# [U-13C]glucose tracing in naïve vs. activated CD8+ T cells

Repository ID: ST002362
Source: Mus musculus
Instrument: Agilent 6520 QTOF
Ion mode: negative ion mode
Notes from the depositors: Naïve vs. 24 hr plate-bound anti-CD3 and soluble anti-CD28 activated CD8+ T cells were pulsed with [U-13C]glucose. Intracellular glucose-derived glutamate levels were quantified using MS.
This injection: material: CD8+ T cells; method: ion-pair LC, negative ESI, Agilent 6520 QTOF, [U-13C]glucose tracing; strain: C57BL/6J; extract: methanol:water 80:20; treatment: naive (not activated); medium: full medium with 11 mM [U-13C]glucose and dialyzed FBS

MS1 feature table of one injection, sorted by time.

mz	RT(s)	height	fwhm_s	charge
491.014	161	1.1e3	29	-
262.998	161	1.3e3	7	-
485.015	161	1.2e3	10	-
481.012	161	1.1e3	10	-
230.998	162	1.4e3	14	-
345.002	162	1.3e3	2	-
451.015	162	1.3e3	8	-
431.012	162	1.2e3	6	-
234.997	162	1.1e3	3	-
264.998	162	1.8e3	2	-
451.018	162	1.2e3	5	-
413.017	162	1.1e3	1	-
441.008	162	1.3e3	6	-
417.012	162	1.1e3	2	-
209.005	162	2.1e3	20	-
439.013	162	1.3e3	18	-
505.017	163	1.2e3	58	-
367.008	163	1.3e3	9	-
325.005	163	1.8e3	42	-
321.008	163	1.6e3	7	-
287.002	163	1.3e3	7	-
415.014	163	1.3e3	8	-
347.008	163	1.1e3	4	-
319.000	163	1.6e3	3	-
329.004	163	1.2e3	3	-
345.006	164	1.5e3	8	-
407.006	164	1.3e3	7	-
385.008	164	1.3e3	7	-
413.011	164	1.3e3	2	-
315.007	164	1.1e3	4	-
303.008	164	1.2e3	6	-
353.010	164	1.2e3	13	-
453.018	164	1.2e3	6	-
275.002	164	1.1e3	4	-
180.990	164	2.2e3	14	-
383.015	164	1.3e3	9	-
223.010	164	1.1e3	5	-
247.002	165	1.5e3	6	-
144.043	165	1.3e3	13	-
397.010	165	1.2e3	17	-
241.008	165	2.1e3	10	-
341.007	165	2.0e3	12	-
337.010	165	1.6e3	13	-
331.002	165	1.5e3	25	-
359.001	165	1.9e3	3	-
269.000	165	1.7e3	4	-
309.003	165	2.1e3	20	-
278.993	165	1.3e3	3	-
349.007	165	1.1e3	2	-
379.002	166	1.9e3	28	-
359.005	166	1.8e3	22	-
331.006	166	1.3e3	3	-
287.007	166	1.3e3	3	-
409.006	166	1.2e3	5	-
429.011	166	1.1e3	5	-
319.005	166	1.6e3	1	-
114.992	166	2.6e3	5	-
369.008	166	1.5e3	15	-
285.002	166	1.1e3	2	-
187.047	166	1.1e3	4	-
168.993	166	1.6e3	1	-
180.992	166	1.6e3	2	-
209.007	166	1.5e3	2	-
333.011	166	1.4e3	10	-
489.014	166	1.2e3	15	-
487.019	167	1.4e3	11	-
387.016	167	1.1e3	1	-
373.005	167	2.1e3	3	-
375.008	167	1.9e3	34	-
365.015	167	1.1e3	6	-
445.015	167	1.1e3	4	-
471.013	167	1.1e3	6	-
311.004	167	1.1e3	8	-
207.001	167	1.1e3	4	-
273.012	167	1.4e3	1	-
441.011	167	1.3e3	13	-
331.001	168	1.4e3	3	-
403.017	168	1.3e3	2	-
257.002	168	1.1e3	3	-
274.998	168	1.2e3	11	-
347.001	168	1.2e3	3	-
289.008	168	1.4e3	14	-
317.005	168	1.2e3	3	-
218.996	168	1.4e3	3	-
187.047	168	1.2e3	2	-
168.996	169	1.2e3	13	-
365.011	169	1.1e3	2	-
253.001	169	1.1e3	10	-
236.997	169	1.3e3	11	-
295.002	169	1.3e3	3	-
385.005	169	1.2e3	1	-
409.012	169	1.2e3	2	-
453.019	169	1.2e3	2	-
268.998	169	1.7e3	4	-
453.014	169	1.4e3	5	-
435.015	169	1.3e3	9	-
387.012	169	1.3e3	3	-
225.000	169	1.2e3	6	-
129.018	169	1.2e3	19	-
447.017	169	1.1e3	16	-
287.006	169	1.1e3	2	-
144.995	170	3.6e3	3	-
407.014	170	1.3e3	5	-
337.013	170	1.2e3	2	-
481.012	170	1.1e3	19	-
307.002	170	1.6e3	7	-
218.993	170	1.5e3	2	-
345.003	170	1.4e3	9	-
303.006	170	1.3e3	12	-
228.999	170	1.3e3	6	-
256.999	170	1.1e3	2	-
265.000	170	1.9e3	3	-
507.009	171	1.2e3	3	-
417.015	171	1.3e3	12	-
433.015	171	1.3e3	12	-
251.002	171	1.2e3	7	-
385.005	171	1.1e3	2	-
439.017	171	1.3e3	2	-
421.015	171	1.3e3	14	-
289.009	171	1.2e3	3	-
238.997	171	1.1e3	5	-
337.010	171	1.6e3	3	-
301.009	171	1.5e3	6	-
329.001	171	1.4e3	9	-
212.993	171	1.1e3	3	-
383.014	172	1.4e3	16	-
401.015	172	1.3e3	11	-
413.015	172	1.3e3	4	-
168.994	172	1.1e3	4	-
180.988	172	1.8e3	7	-
230.997	172	1.3e3	2	-
451.018	172	1.2e3	6	-
285.000	172	1.2e3	4	-
413.009	172	1.2e3	10	-
331.004	172	1.3e3	2	-
223.010	172	1.3e3	7	-
501.022	173	1.1e3	17	-
287.001	173	1.4e3	9	-
427.013	173	1.2e3	26	-
449.014	173	1.2e3	15	-
465.022	173	1.2e3	3	-
263.001	173	1.5e3	11	-
395.005	173	1.5e3	14	-
278.992	173	1.3e3	1	-
335.002	173	1.3e3	2	-
445.012	173	1.2e3	8	-
471.014	173	1.2e3	19	-
252.998	173	1.2e3	4	-
389.011	173	1.1e3	1	-
443.008	173	1.1e3	5	-
377.004	174	1.2e3	2	-
349.006	174	1.1e3	8	-
463.019	174	1.1e3	3	-
379.002	174	1.8e3	15	-
375.006	174	1.7e3	5	-
247.000	174	1.5e3	12	-
317.002	174	1.4e3	6	-
531.017	174	1.1e3	6	-
517.022	174	1.1e3	47	-
278.997	174	1.5e3	3	-
264.996	174	2.0e3	17	-
328.998	174	1.5e3	4	-
331.000	174	1.4e3	1	-
469.024	174	1.3e3	2	-
315.004	175	1.4e3	4	-
299.006	175	1.2e3	6	-
180.989	175	1.8e3	12	-
493.015	175	1.4e3	7	-
337.014	175	1.4e3	2	-
180.986	175	1.6e3	2	-
289.006	175	1.4e3	4	-
371.011	175	1.2e3	8	-
225.001	175	1.2e3	5	-
367.007	176	1.2e3	11	-
337.010	176	1.5e3	5	-
439.013	176	1.3e3	4	-
345.007	176	1.3e3	8	-
397.008	176	1.3e3	5	-
256.998	176	1.3e3	3	-
415.017	176	1.1e3	4	-
319.001	176	1.6e3	11	-
301.007	176	1.6e3	2	-
305.010	176	1.5e3	8	-
257.002	176	1.1e3	5	-
353.036	176	1.7e3	3	-
363.008	176	1.2e3	11	-
377.005	176	1.1e3	2	-
269.000	177	1.7e3	9	-
230.998	177	1.3e3	4	-
287.002	177	1.2e3	2	-
431.011	177	1.2e3	15	-
347.004	177	1.1e3	11	-
321.008	177	1.5e3	24	-
457.010	177	1.3e3	4	-
317.005	177	1.2e3	1	-
489.015	177	1.2e3	8	-
295.000	178	1.6e3	7	-
289.008	178	1.2e3	5	-
262.998	178	1.2e3	2	-
251.001	178	1.2e3	5	-
381.003	178	1.1e3	2	-
465.015	178	1.1e3	8	-
162.992	178	1.8e3	23	-
307.005	178	1.6e3	22	-
273.014	178	1.5e3	12	-
313.000	179	1.3e3	2	-
435.014	179	1.3e3	5	-
407.005	179	1.3e3	5	-
387.017	179	1.4e3	11	-
425.012	179	1.1e3	5	-
255.011	179	1.1e3	3	-
375.007	179	1.6e3	4	-
263.003	179	1.2e3	5	-
260.999	179	1.1e3	1	-
371.010	180	1.3e3	10	-
287.006	180	1.3e3	1	-
337.014	180	1.5e3	6	-
299.003	180	1.5e3	7	-
417.016	180	1.4e3	8	-
331.008	180	1.2e3	2	-
327.003	180	1.5e3	10	-
453.015	180	1.3e3	13	-
503.017	180	1.1e3	7	-
182.991	180	3.4e3	81	-
118.993	181	1.4e3	21	-
274.996	181	1.4e3	5	-
333.009	181	1.3e3	23	-
413.014	181	1.2e3	6	-
349.011	181	1.2e3	2	-
441.013	181	1.2e3	7	-
247.000	181	1.5e3	17	-
317.003	181	1.4e3	9	-
507.021	181	1.1e3	3	-
309.004	181	1.9e3	4	-
280.999	181	1.5e3	3	-
451.013	181	1.1e3	2	-
395.008	181	1.3e3	7	-
294.995	182	1.4e3	3	-
439.016	182	1.3e3	7	-
275.001	182	1.2e3	2	-
251.004	182	1.2e3	9	-
363.014	182	1.2e3	5	-
419.017	182	1.6e3	10	-
265.001	182	1.6e3	1	-
337.008	182	1.4e3	2	-
401.014	182	1.4e3	11	-
236.997	182	1.2e3	5	-
252.995	182	1.2e3	1	-
349.006	182	1.1e3	5	-
353.049	182	3.5e3	9	-
475.013	182	1.3e3	34	-
280.998	183	1.5e3	5	-
256.998	183	1.3e3	6	-
236.992	183	1.3e3	3	-
515.023	183	1.2e3	15	-
449.014	183	1.2e3	9	-
483.019	183	1.2e3	8	-
273.018	183	1.5e3	3	-
331.002	183	1.4e3	4	-
228.996	183	1.2e3	2	-
359.005	183	1.7e3	7	-
379.005	183	1.5e3	3	-
344.999	183	1.4e3	2	-
294.997	183	1.5e3	3	-
335.007	183	1.4e3	12	-
425.010	183	1.2e3	8	-
354.056	184	1.1e3	6	-
467.015	184	1.1e3	16	-
367.010	184	1.4e3	20	-
417.011	184	1.3e3	6	-
421.014	185	1.4e3	9	-
289.007	185	1.2e3	3	-
429.012	185	1.1e3	5	-
451.019	185	1.3e3	10	-
435.016	185	1.3e3	7	-
311.006	185	1.1e3	2	-
431.010	185	1.4e3	5	-
287.007	185	1.3e3	3	-
212.996	185	1.3e3	2	-
387.015	186	1.5e3	9	-
433.016	186	1.3e3	8	-
429.014	186	1.1e3	6	-
403.013	186	1.2e3	5	-
242.997	186	1.1e3	4	-
473.016	187	1.1e3	3	-
315.001	187	1.1e3	4	-
339.007	187	1.9e3	32	-
487.015	187	1.2e3	2	-
264.998	187	1.9e3	8	-
395.006	187	1.2e3	5	-
371.009	187	1.1e3	8	-
194.104	187	2.3e3	10	1
209.005	187	1.8e3	13	-
251.002	187	1.3e3	8	-
469.014	187	1.2e3	2	-
401.011	188	1.4e3	2	-
257.000	188	1.2e3	4	-
238.998	188	1.2e3	8	-
287.001	188	1.6e3	1	-
453.014	188	1.4e3	8	-
353.041	189	2.1e3	3	-
281.002	189	1.3e3	11	-
299.005	189	1.3e3	15	-
330.999	189	1.1e3	2	-
381.011	189	1.2e3	4	-
363.005	189	1.2e3	5	-
191.008	189	1.1e3	7	-
519.021	189	1.1e3	5	-
491.011	189	1.2e3	4	-
465.017	189	1.1e3	7	-
337.011	190	1.8e3	6	-
317.003	190	1.3e3	3	-
501.023	190	1.1e3	8	-
331.080	190	1.1e3	7	-
359.002	190	1.6e3	2	-
379.005	190	1.4e3	4	-
252.064	190	1.1e3	7	-
471.016	190	1.1e3	3	-
345.132	190	2.7e3	10	-
369.005	190	1.7e3	3	-
267.114	191	1.6e3	10	-
278.994	191	1.4e3	9	-
367.015	191	1.1e3	3	-
223.014	191	1.2e3	7	-
315.002	191	1.1e3	2	-
331.001	191	1.3e3	2	-
359.006	191	1.5e3	1	-
487.019	191	1.3e3	22	-
289.006	191	1.2e3	5	-
383.012	192	1.1e3	1	-
405.017	192	1.6e3	2	-
212.998	192	1.2e3	5	-
369.012	192	1.3e3	5	-
481.009	192	1.3e3	8	-
491.017	192	1.1e3	11	-
387.018	193	1.5e3	3	-
407.009	193	1.3e3	13	-
360.182	193	1.9e3	11	-
325.003	193	1.7e3	2	-
328.997	193	1.6e3	8	-
287.003	193	1.4e3	2	-
118.993	193	1.2e3	10	-
437.016	193	1.6e3	27	-
451.015	193	1.5e3	7	-
435.019	193	1.2e3	3	-
349.010	193	1.2e3	1	-
463.017	193	1.2e3	6	-
353.036	193	1.8e3	2	-
457.014	193	1.5e3	14	-
429.009	193	1.2e3	3	-
433.020	194	1.4e3	4	-
487.014	194	1.2e3	2	-
421.019	194	1.3e3	7	-
363.010	194	1.3e3	7	-
263.003	194	1.2e3	2	-
223.011	194	1.5e3	23	-
580.999	194	1.2e3	4	-
427.013	194	1.1e3	10	-
159.007	194	1.1e3	3	-
273.013	195	1.7e3	2	-
239.004	195	1.3e3	1	-
264.012	195	1.6e3	30	-
391.009	195	1.6e3	2	-
264.998	195	1.5e3	1	-
381.006	195	1.4e3	10	-
519.018	195	1.3e3	7	-
457.009	195	1.2e3	2	-
489.010	195	1.1e3	2	-
187.048	195	1.3e3	3	-
477.016	195	1.2e3	13	-
505.014	195	1.3e3	13	-
391.006	195	1.9e3	43	-
491.011	195	1.2e3	3	-
413.017	195	1.2e3	1	-
495.020	195	1.1e3	12	-
405.013	196	1.8e3	32	-
401.014	196	1.7e3	12	-
235.000	196	1.1e3	9	-
407.007	196	1.4e3	2	-
278.996	196	1.2e3	1	-
501.020	196	1.2e3	4	-
251.007	196	1.1e3	3	-
507.016	196	1.1e3	9	-
483.016	196	1.1e3	3	-
343.006	196	2.6e3	68	-
375.007	196	1.9e3	16	-
319.002	196	1.8e3	16	-
239.001	196	1.1e3	1	-
271.010	197	1.2e3	9	-
267.003	197	1.2e3	19	-
305.012	197	1.8e3	8	-
315.006	197	1.4e3	8	-
378.999	197	2.0e3	18	-
147.029	197	1.7e3	7	-
367.013	197	1.6e3	5	-
535.021	197	1.1e3	6	-
411.007	197	1.6e3	34	-
251.002	197	1.5e3	5	-
389.006	197	1.4e3	2	-
192.997	197	1.1e3	5	-
